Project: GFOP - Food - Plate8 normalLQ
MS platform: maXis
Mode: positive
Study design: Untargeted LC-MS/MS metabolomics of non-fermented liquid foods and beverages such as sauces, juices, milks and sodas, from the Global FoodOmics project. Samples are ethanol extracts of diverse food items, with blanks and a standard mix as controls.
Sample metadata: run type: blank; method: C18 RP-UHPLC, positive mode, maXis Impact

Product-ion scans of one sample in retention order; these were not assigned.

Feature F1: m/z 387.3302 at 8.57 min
184.0723|999
236.2370|497
237.2421|142
124.9989|116
250.2527|71
86.0971|71
185.0770|48
354.3779|30
264.2676|23
251.2583|22

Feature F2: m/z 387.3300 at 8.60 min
184.0735|999
236.2382|471
237.2416|124
124.9985|99
250.2534|71
185.0783|63
86.0972|49
354.3675|33
82.0662|30

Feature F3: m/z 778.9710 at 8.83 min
184.0732|999
185.0761|218
186.0772|119
775.6583|34
264.2682|28
274.0901|27
146.9815|19
124.9985|17
776.6614|11
187.0786|10

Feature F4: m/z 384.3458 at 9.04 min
184.0730|999
236.2373|492
124.9993|120
86.0948|86
237.2379|60
250.2538|45
354.3726|35

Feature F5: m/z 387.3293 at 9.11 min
184.0729|999
236.2370|748
124.9981|127
250.2519|89
237.2408|72
185.0768|71
86.0961|51
354.3718|32
186.0770|26
96.0801|20

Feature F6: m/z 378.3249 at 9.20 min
184.0733|999
236.2371|510
237.2412|126
125.0000|113
185.0772|72
250.2541|68
86.0976|44

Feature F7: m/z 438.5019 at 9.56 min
438.5028|999
184.0721|468

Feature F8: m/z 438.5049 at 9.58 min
438.5045|999
184.0733|355

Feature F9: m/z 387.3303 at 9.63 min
184.0728|999
236.2374|543
237.2406|126
124.9997|110
250.2533|73
354.3747|39
86.0957|39
185.0790|36
82.0655|25
98.9855|20

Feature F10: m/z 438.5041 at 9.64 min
438.5050|999
184.0729|341
286.1445|42

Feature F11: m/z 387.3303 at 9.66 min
184.0730|999
236.2370|636
124.9992|164
237.2409|122
250.2521|77
86.0968|61
185.0738|42
354.3723|36
251.2564|33
264.2677|17

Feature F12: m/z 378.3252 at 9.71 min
184.0736|999
236.2381|663
124.9995|166
237.2381|104
185.0728|64
250.2561|50
354.3821|50
86.0909|38
